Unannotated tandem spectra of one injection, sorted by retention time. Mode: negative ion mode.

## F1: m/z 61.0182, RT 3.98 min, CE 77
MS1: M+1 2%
61.0182: 100

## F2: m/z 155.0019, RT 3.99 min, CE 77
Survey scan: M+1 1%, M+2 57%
44.6268: 87, 70.2522: 88, 73.2993: 86, 124.8261: 100

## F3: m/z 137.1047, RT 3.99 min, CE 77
80.9647: 5, 82.9545: 4, 83.9792: 4, 99.9262: 5, 137.1048: 100

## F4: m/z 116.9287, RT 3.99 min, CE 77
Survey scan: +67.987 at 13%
59.0140: 13, 99.9261: 35, 116.9287: 100

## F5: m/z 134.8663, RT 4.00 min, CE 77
72.8869: 1, 90.0473: 1, 99.9261: 6, 134.8657: 100

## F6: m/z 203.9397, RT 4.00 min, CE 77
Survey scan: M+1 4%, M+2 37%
52.6878: 12, 75.0258: 15, 91.5685: 14, 106.0415: 100, 192.0378: 14

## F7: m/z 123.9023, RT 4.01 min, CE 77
41.0146: 29, 82.0414: 17, 94.0301: 11, 123.9025: 100

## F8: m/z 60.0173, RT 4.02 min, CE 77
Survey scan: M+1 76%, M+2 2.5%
60.0173: 100

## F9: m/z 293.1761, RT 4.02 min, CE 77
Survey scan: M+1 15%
71.0141: 5, 96.9602: 4, 192.1166: 7, 193.1606: 4, 220.1468: 55, 221.1549: 100, 221.1824: 5, 236.1055: 62, 236.1334: 4, 274.8819: 4, 293.1790: 4

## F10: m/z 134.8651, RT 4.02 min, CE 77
42.0933: 1, 54.5119: 1, 85.5958: 1, 94.5760: 1, 99.9263: 6, 134.8657: 100

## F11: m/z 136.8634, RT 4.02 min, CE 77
45.9114: 3, 49.9477: 3, 103.9961: 3, 136.8630: 100

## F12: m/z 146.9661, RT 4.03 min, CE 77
45.9937: 5, 61.9885: 100, 71.0503: 13

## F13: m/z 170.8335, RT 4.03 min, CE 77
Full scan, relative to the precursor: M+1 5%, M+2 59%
51.4922: 19, 51.9144: 18, 57.7541: 19, 71.6771: 19, 84.4720: 18, 170.8331: 100

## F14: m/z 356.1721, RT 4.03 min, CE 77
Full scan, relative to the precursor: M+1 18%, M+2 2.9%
57.2249: 64, 61.9885: 100, 108.0198: 80, 144.0868: 68, 234.7024: 68

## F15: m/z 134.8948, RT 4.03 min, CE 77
65.0144: 4, 80.9855: 4, 99.9262: 15, 134.8945: 100

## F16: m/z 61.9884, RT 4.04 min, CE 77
45.9935: 6, 61.9885: 100

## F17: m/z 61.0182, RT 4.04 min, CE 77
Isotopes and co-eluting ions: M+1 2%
51.0598: 1, 61.0182: 100

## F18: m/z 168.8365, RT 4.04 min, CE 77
70.6373: 35, 87.0094: 37, 168.8371: 100

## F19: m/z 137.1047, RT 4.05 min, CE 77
50.9543: 3, 54.9020: 3, 59.0137: 4, 92.9767: 4, 99.9262: 3, 101.1239: 3, 137.1049: 100

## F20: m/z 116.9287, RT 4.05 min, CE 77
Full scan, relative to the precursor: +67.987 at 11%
47.9758: 3, 59.0140: 15, 90.0105: 3, 99.9261: 35, 116.9287: 100

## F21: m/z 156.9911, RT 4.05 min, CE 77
40.9241: 14, 59.0140: 100, 112.9221: 21, 147.0315: 13

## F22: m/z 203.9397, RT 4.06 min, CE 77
54.7976: 16, 65.7197: 15, 106.0413: 100, 109.6513: 15, 112.2911: 14, 112.6840: 14, 113.6902: 15, 183.3419: 17, 193.2182: 13, 203.9397: 17

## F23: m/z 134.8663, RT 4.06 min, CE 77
40.0105: 1, 99.9260: 4, 110.9062: 1, 134.8657: 100

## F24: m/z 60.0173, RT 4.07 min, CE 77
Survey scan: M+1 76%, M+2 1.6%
59.9855: 1, 60.0173: 100

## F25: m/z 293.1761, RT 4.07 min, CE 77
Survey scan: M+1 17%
71.0140: 5, 96.9603: 4, 192.1164: 9, 220.1471: 55, 221.1549: 100, 221.1824: 5, 236.1055: 57, 274.8823: 8, 293.1799: 3

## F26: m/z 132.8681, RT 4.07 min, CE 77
65.0148: 3, 72.9452: 1, 132.8681: 100

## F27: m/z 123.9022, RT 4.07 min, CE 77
41.0146: 16, 82.0412: 10, 96.0664: 6, 102.9914: 6, 123.9023: 100

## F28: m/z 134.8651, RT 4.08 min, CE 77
99.9259: 3, 134.8656: 100

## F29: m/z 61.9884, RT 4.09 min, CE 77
45.9935: 7, 61.9885: 100

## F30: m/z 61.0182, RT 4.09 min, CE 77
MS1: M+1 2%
61.0181: 100

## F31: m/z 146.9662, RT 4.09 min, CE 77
45.9936: 4, 61.9885: 100, 71.0502: 12

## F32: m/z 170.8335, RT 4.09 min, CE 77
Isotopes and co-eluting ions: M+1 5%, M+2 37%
154.0681: 23, 170.8337: 100

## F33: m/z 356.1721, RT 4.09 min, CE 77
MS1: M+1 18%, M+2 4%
61.9886: 100, 64.0747: 68, 108.0881: 79, 169.8617: 77, 231.7315: 80

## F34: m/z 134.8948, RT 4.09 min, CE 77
48.9029: 4, 51.9196: 4, 53.0102: 4, 99.9259: 16, 130.9320: 4, 134.8945: 100

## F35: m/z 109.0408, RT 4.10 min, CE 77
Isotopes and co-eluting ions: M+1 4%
40.0194: 13, 41.9987: 17, 50.0037: 17, 61.0638: 7, 67.0303: 100, 81.0192: 7, 82.0301: 19, 109.0406: 60

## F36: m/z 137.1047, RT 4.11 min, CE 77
41.0437: 3, 59.0140: 5, 61.0935: 2, 137.1047: 100

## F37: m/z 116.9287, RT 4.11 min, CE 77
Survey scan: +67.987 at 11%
49.9734: 3, 59.0140: 7, 71.0302: 3, 77.9565: 3, 99.9259: 35, 116.9288: 100

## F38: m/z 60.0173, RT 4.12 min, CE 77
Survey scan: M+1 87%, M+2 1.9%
59.0140: 1, 59.9853: 1, 60.0173: 100

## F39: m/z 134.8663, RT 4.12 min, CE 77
50.0366: 1, 60.0513: 1, 99.9262: 4, 134.8656: 100

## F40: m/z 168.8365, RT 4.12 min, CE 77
50.0151: 30, 62.9043: 31, 87.0095: 66, 168.8369: 100

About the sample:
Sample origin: Escherichia coli
Mass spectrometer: Thermo Orbitrap Exploris 240
Preparation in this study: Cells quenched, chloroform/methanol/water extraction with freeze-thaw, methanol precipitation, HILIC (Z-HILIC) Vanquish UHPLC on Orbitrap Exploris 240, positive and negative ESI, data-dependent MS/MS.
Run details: strain: clinical isolate; time: 0 h; material: bacterial cell pellet; dose: 4x MIC
Data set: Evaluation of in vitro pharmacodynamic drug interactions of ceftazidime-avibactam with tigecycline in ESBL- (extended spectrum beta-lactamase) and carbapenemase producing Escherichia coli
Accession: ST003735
